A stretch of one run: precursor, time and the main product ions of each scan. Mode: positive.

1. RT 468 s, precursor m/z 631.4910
tall, 33-100%: 631.4910. medium, 8-33%: 319.2142	629.3719. short, 0-8%: 313.2628	314.2652	320.2171	321.2278	375.2426	376.2478	377.2581	474.3098	530.3724	629.4778	629.5113.

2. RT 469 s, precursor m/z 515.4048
tall, 33-100%: 483.3771	515.4044. medium, 8-33%: 256.2487	283.2522	484.3797	512.5053. short, 0-8%: 109.0726	111.0901	195.0796	228.2189	257.2524	274.2677	284.2518	471.4118	473.3647	485.3782	501.3851	512.4138	512.4538	513.2791	513.4305	513.5007.

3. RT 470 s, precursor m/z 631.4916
tall, 33-100%: 631.4902. medium, 8-33%: 319.2143. short, 0-8%: 313.2631	314.2657	320.2185	321.2270	375.2426	376.2465	377.2575	474.3114	475.3098	530.3715	531.3773	586.4365	629.3708	629.4841	629.5177.

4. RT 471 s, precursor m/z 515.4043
tall, 33-100%: 483.3775	515.4032. medium, 8-33%: 256.2507	283.2512	484.3808. short, 0-8%: 121.0735	123.0922	149.1100	206.1709	228.2159	257.2516	284.2537	471.4113	473.3694	485.3828	501.3854	512.5037	513.3294	513.3735	513.4218	513.5054.

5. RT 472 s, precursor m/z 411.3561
tall, 33-100%: 411.3557. medium, 8-33%: 81.0378	95.0564	107.0574	121.0752	135.0929	149.1121	159.0945	175.0909	340.3474	341.3581	409.2132. short, 0-8%: 83.0536	97.0734	109.0740	123.0911	143.0621	157.0787	161.0743	163.0901	176.0945	179.0855.

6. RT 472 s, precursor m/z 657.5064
tall, 33-100%: 657.5061. medium, 8-33%: 319.2141	655.5034	655.5425. short, 0-8%: 97.0735	125.0717	135.0916	149.1087	163.1246	181.1411	221.1003	251.1090	277.1324	313.2655	320.2170	341.2976	373.2355	375.2439	376.2429	417.3746	492.4474	654.5151.

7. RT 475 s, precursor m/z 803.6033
tall, 33-100%: 801.5894	803.6033. medium, 8-33%: 505.3439	545.3410	800.6019. short, 0-8%: 183.1190	210.0936	211.0766	319.2143	506.3464	507.3633	546.3457	547.3544	613.4836	615.4953	616.4962	631.4815	673.4783	713.4948	785.5898	786.6016	799.5580.

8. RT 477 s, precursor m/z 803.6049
tall, 33-100%: 801.5878	803.6049. medium, 8-33%: 505.3496	800.5997. short, 0-8%: 227.1134	319.2125	321.2281	483.3746	506.3466	507.3723	545.3394	547.3574	548.3641	613.4869	614.4810	615.4938	616.4932	673.4563	713.4944	785.5827	786.5967	801.4761.

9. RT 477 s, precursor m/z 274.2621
tall, 33-100%: 274.2609. medium, 8-33%: 88.0468	254.2332	256.2496. short, 0-8%: 106.0573	272.1728	272.2426.

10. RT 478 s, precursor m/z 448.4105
tall, 33-100%: 292.2865	428.4203	448.4121. medium, 8-33%: 95.0569	108.0545	109.0736	121.0749	135.0936	149.1115	208.1524	293.2918	320.2799	418.3979	420.4157	429.4237	430.4105	446.4331. short, 0-8%: 79.0225	83.0526	277.1335	335.1702	402.3983.

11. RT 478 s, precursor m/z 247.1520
tall, 33-100%: 124.0617. medium, 8-33%: 148.0635	165.0922. short, 0-8%: 83.0293	125.0625	189.0940.

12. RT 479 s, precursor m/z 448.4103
tall, 33-100%: 428.4192. medium, 8-33%: 95.0558	292.2906	418.4004	429.4194	430.3992	446.4291	448.4119. short, 0-8%: 83.0531	96.0525	109.0725	120.0563	124.0494	149.1114	238.1665	293.2916	320.2825	402.4012	419.4108	420.4174	431.4004	432.4444.

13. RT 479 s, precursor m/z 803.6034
tall, 33-100%: 801.5884	803.6038. medium, 8-33%: 545.3477. short, 0-8%: 211.0781	227.1123	319.2141	321.2321	335.2077	505.3474	506.3533	507.3667	546.3381	547.3649	613.4811	615.4908	616.4999	673.4593	785.5969	786.5938	800.5958.

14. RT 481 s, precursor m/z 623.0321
tall, 33-100%: 477.9853	540.0038	623.0320. medium, 8-33%: 289.9320	331.9446	393.9626	413.9706	415.9654	455.9811	475.9908	541.0027	558.0139. short, 0-8%: 125.9666	287.9344	290.9160	351.9502	353.9453	373.9564	457.9789.

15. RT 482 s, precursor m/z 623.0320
tall, 33-100%: 477.9861	540.0043	623.0306. medium, 8-33%: 331.9451	393.9639	413.9732	415.9654	455.9838	475.9887	541.0061	558.0159. short, 0-8%: 269.9220	289.9300	291.9261	351.9548	353.9474	373.9548	395.9568	457.9805	620.4965	621.4898.

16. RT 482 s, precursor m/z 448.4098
tall, 33-100%: 428.4178. medium, 8-33%: 137.1079	292.2860	320.2863	418.3961	429.4201	430.4011	446.4302	448.4105. short, 0-8%: 110.0334	111.0894	147.0931	149.1086	208.1495	220.1511	277.1274	304.2910	400.3901	420.4120	431.4039	445.4160	446.3806.

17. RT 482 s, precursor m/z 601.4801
tall, 33-100%: 317.2004	601.4790. medium, 8-33%: 275.1124	282.2654	300.2794	318.2036	599.3605	599.4643	599.5389. short, 0-8%: 149.1085	184.1117	223.0845	251.1088	259.1548	319.2104	501.3918	582.5446	583.5505	598.5401	598.5975.

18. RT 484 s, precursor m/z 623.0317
tall, 33-100%: 477.9853	540.0032	623.0311. medium, 8-33%: 331.9439	393.9644	413.9698	415.9666	455.9819	475.9879	541.0081	558.0131. short, 0-8%: 125.9660	269.9245	289.9312	290.9143	291.9301	333.9418	351.9507	353.9468	373.9568	395.9580	457.9821.

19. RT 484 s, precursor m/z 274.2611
tall, 33-100%: 274.2616. medium, 8-33%: 88.0445	256.2484. short, 0-8%: 68.0170	85.0719	102.0620	106.0583	212.2171	230.2325	272.2531.

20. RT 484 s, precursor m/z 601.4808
tall, 33-100%: 317.1977	601.4813. medium, 8-33%: 275.1100	282.2644	318.1992	582.5500	598.5032	598.5892	599.4875	599.5356. short, 0-8%: 95.0546	109.0754	149.1085	154.1009	283.2470	300.2784	319.2119	320.2126	320.2848	598.4509	598.5487	599.3898.

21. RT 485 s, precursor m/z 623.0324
tall, 33-100%: 540.0045	623.0333. medium, 8-33%: 351.9508	393.9654	413.9731	415.9681	455.9833	475.9912	477.9857	541.0059	558.0146. short, 0-8%: 287.9371	289.9322	331.9454	333.9403	353.9457	457.9817	559.0156.

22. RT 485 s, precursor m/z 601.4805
tall, 33-100%: 317.1972	601.4783. medium, 8-33%: 318.2015	319.2136	598.5105	599.4666	599.4984	599.5392. short, 0-8%: 149.1086	164.0853	182.0990	264.2590	275.1124	282.2682	293.1564	300.2793	501.3838	582.5478	585.5029	598.5961	599.4088.

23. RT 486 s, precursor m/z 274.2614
tall, 33-100%: 274.2615. medium, 8-33%: 88.0441	102.0623	212.2179	254.2335	256.2490. short, 0-8%: 230.1290	230.2315.

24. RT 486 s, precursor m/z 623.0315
tall, 33-100%: 477.9845	540.0047	623.0311. medium, 8-33%: 331.9468	393.9637	413.9695	415.9670	455.9827	475.9910	541.0067	558.0156. short, 0-8%: 125.9658	269.9231	287.9365	289.9299	290.9183	351.9504	353.9464	395.9603	457.9779	559.0184.

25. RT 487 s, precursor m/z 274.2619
tall, 33-100%: 274.2617. medium, 8-33%: 88.0456	106.0568	254.2353	256.2495. short, 0-8%: 100.0480	212.2223	230.2305.

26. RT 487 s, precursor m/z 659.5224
tall, 33-100%: 659.5226. short, 0-8%: 97.0730	124.0604	125.0728	191.0854	191.1600	211.0834	221.1012	317.2039	319.2164	320.2198	341.2985	375.2426	495.2627	551.3330	616.5014	656.5028	656.5681	657.4090	657.5107.

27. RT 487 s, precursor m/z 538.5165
tall, 33-100%: 208.1890. medium, 8-33%: 209.1943	226.2005	256.2521	264.2549	282.2631	283.2536	284.2828	311.2825	478.4956	535.4749	536.6112. short, 0-8%: 79.0217	196.1841	312.2915	520.5088	521.5011	535.3111	535.4366	536.4378	536.5178	538.5181.

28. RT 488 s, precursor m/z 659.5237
tall, 33-100%: 659.5225. medium, 8-33%: 657.4025. short, 0-8%: 135.0567	161.1102	163.0910	191.0912	319.2147	320.2162	321.2285	341.2953	375.2430	410.3737	439.2000	478.3834	491.3702	524.4308	603.5305	656.5502	657.5180	657.5696.

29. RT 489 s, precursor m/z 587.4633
tall, 33-100%: 331.2149	585.4482	587.4639. medium, 8-33%: 332.2178	558.0171	584.5056	585.5190. short, 0-8%: 168.1204	209.0571	283.2541	397.2262	529.3913	552.4821	567.4890	584.5915	585.3912.

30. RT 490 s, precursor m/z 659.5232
tall, 33-100%: 659.5231. short, 0-8%: 85.0701	109.0740	181.0642	267.2514	319.2149	320.2158	321.2288	338.2679	341.2948	375.2425	376.2519	377.2574	489.3533	491.3788	599.5397	656.4899	656.5447	656.5889	657.4080	657.5099	657.5714.

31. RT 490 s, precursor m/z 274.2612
tall, 33-100%: 274.2616. medium, 8-33%: 106.0582	254.2314	256.2496. short, 0-8%: 88.0454	212.2198	230.1218	230.2325	257.2537.

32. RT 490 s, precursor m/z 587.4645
tall, 33-100%: 331.2146	587.4635. medium, 8-33%: 332.2154	584.5061	585.4472	585.5279. short, 0-8%: 97.0386	111.0893	167.0890	283.2520	410.3757	548.5261	558.0160	566.5434	584.2798	584.4332	584.5630	585.3239	585.3680.

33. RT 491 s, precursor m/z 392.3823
tall, 33-100%: 154.1371	364.3847	392.3812. medium, 8-33%: 155.1386	182.1354	292.2874	293.2913	365.3864. short, 0-8%: 81.0364	83.0522	96.0508	97.0726	100.0829	133.0761	135.0920	140.1172	149.1097	164.1217	373.1899	390.3642.

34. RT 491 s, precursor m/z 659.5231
tall, 33-100%: 659.5233. medium, 8-33%: 319.2150. short, 0-8%: 95.0568	109.0735	320.2170	321.2265	341.2946	342.3023	375.2453	377.2593	383.2452	491.3712	603.5352	656.5110	656.5964	657.4085	657.5319	657.5764.

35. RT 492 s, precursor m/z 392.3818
tall, 33-100%: 154.1375	364.3848	392.3816. medium, 8-33%: 182.1344	292.2888	365.3903. short, 0-8%: 81.0374	95.0576	100.0824	109.0740	119.0606	123.0886	145.0761	155.1382	164.1245	331.1695	335.1711	366.3892	373.1897	374.3709	375.1883	390.1920.

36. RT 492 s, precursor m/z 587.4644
tall, 33-100%: 331.2150	587.4642. medium, 8-33%: 332.2184	585.4515	585.5178. short, 0-8%: 107.0596	119.0617	209.0956	263.1101	298.3010	311.2846	549.5468	558.0192	566.5401	570.5594	584.5126	585.3496.

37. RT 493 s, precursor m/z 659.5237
tall, 33-100%: 659.5235. short, 0-8%: 109.0742	193.1031	263.2225	319.2147	320.2176	321.2288	337.2625	341.2956	375.2447	376.2437	377.2586	439.1986	491.3681	495.2606	551.3250	607.3854	656.5663	657.4043	657.5093.

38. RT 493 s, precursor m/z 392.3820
tall, 33-100%: 154.1370	364.3864	392.3823. medium, 8-33%: 95.0570	155.1390	182.1348	365.3896. short, 0-8%: 83.0552	84.0491	109.0761	110.0714	137.1097	140.1184	147.0951	168.1574	183.1384	256.2511	292.2864	293.2849	335.1713	366.3942	373.1907.

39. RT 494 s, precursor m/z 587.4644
tall, 33-100%: 331.2153	587.4635. medium, 8-33%: 332.2160	585.4918	585.5200. short, 0-8%: 135.0943	147.0986	168.1184	209.0998	292.2849	333.2306	558.0204	566.5145	566.5464	584.5067	585.2749	585.3781	585.4469.

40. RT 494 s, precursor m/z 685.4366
tall, 33-100%: 685.4372. short, 0-8%: 683.4207.

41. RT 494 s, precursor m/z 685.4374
tall, 33-100%: 685.4371. short, 0-8%: 683.4175.

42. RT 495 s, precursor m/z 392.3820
tall, 33-100%: 154.1370	182.1356	364.3859	392.3814. medium, 8-33%: 292.2896	365.3897. short, 0-8%: 81.0383	84.0516	95.0560	96.0491	100.0832	107.0579	109.0726	110.0698	137.1098	155.1394	183.1390	294.3025	362.3714	366.3989	374.3664	375.3708.

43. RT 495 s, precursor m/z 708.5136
tall, 33-100%: 495.2627	551.3270	552.3309	607.3900	608.3931	663.4539	664.4600. medium, 8-33%: 439.1997	496.2682. short, 0-8%: 440.1995	497.2712	553.3317	609.3997	665.4639	705.5921	706.6081.

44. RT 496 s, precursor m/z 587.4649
tall, 33-100%: 331.2152	587.4634. medium, 8-33%: 332.2158	333.2265	585.4857. short, 0-8%: 83.0550	95.0561	161.1130	558.0147	584.4911	584.5377	585.3861	585.4395	585.5366.

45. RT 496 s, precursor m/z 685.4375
tall, 33-100%: 685.4372.

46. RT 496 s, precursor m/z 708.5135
tall, 33-100%: 495.2625	551.3271	552.3306	607.3909	608.3951	663.4547	664.4568. medium, 8-33%: 439.1976	496.2665	553.3320	609.3978. short, 0-8%: 383.1338	440.2038	497.2690	665.4595	705.6052	706.6082.

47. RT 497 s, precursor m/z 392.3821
tall, 33-100%: 154.1370	182.1341	364.3858	392.3827. medium, 8-33%: 365.3890. short, 0-8%: 83.0539	84.0495	93.0427	95.0557	96.0513	100.0836	109.0733	137.1064	138.1008	152.1208	155.1409	164.1237	168.1512	183.1376	292.2885	366.3904	374.3679.

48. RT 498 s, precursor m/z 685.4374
tall, 33-100%: 685.4366.

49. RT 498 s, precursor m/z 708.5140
tall, 33-100%: 495.2628	551.3275	552.3304	607.3900	608.3950	663.4550	664.4566. medium, 8-33%: 439.1982	496.2670	553.3333	609.3963. short, 0-8%: 440.2035	497.2686	665.4607	705.6008	706.6083.

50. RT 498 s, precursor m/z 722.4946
tall, 33-100%: 685.4369. medium, 8-33%: 495.2632	551.3272	607.3908	663.4534	686.4410. short, 0-8%: 439.1989	496.2670	552.3306	608.3939	664.4575.

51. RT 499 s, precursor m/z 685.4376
tall, 33-100%: 685.4371.

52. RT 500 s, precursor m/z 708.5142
tall, 33-100%: 495.2633	551.3269	552.3314	607.3911	608.3943	663.4550	664.4573. medium, 8-33%: 439.1986	496.2670	609.3998. short, 0-8%: 383.1344	440.2028	497.2707	553.3331	665.4612.

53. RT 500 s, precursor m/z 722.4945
tall, 33-100%: 685.4373. medium, 8-33%: 495.2637	551.3278	552.3304	607.3908	663.4540	686.4413. short, 0-8%: 439.1997	496.2686	608.3949	664.4589.

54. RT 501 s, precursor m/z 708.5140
tall, 33-100%: 495.2636	551.3276	552.3309	607.3903	608.3947	663.4544	664.4587. medium, 8-33%: 439.1993	496.2653	609.3969	665.4603. short, 0-8%: 440.2017	497.2702	553.3350.

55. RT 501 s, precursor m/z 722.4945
tall, 33-100%: 685.4374. medium, 8-33%: 495.2631	551.3270	552.3302	607.3915	608.3947	663.4548	686.4409. short, 0-8%: 439.1982	496.2661	664.4579.

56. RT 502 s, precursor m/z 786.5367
tall, 33-100%: 124.0616. medium, 8-33%: 125.0618	495.2637	551.3275	552.3305	607.3908	608.3964	663.4547	664.4607. short, 0-8%: 122.0704	123.0670	439.1997	496.2693	553.3369	609.3972.

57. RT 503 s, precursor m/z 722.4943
tall, 33-100%: 685.4376. medium, 8-33%: 495.2632	551.3272	552.3312	607.3914	608.3948	663.4552	686.4410. short, 0-8%: 439.1981	496.2662	609.3990	664.4578.

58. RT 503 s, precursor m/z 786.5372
tall, 33-100%: 124.0615. medium, 8-33%: 125.0621	495.2632	496.2684	551.3278	552.3303	607.3906	608.3943	663.4558	664.4597. short, 0-8%: 122.0707	123.0678	439.1989	553.3345	609.3994.

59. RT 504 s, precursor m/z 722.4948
tall, 33-100%: 685.4379. medium, 8-33%: 495.2636	496.2664	551.3277	552.3303	607.3907	608.3944	663.4548	686.4409. short, 0-8%: 439.1995	664.4580.

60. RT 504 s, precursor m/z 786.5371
tall, 33-100%: 124.0614	551.3271	607.3908. medium, 8-33%: 125.0619	495.2628	496.2649	552.3315	608.3945	663.4542	664.4581. short, 0-8%: 122.0719	123.0660	439.1984	553.3317	609.3974	665.4605.

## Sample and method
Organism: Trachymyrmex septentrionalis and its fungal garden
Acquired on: impact HD
Material: fungus garden
Latitude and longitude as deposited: 39.71 N, 74.66 W
Chamber: bottom
Extract: dichloromethane:methanol 2:1
Dataset: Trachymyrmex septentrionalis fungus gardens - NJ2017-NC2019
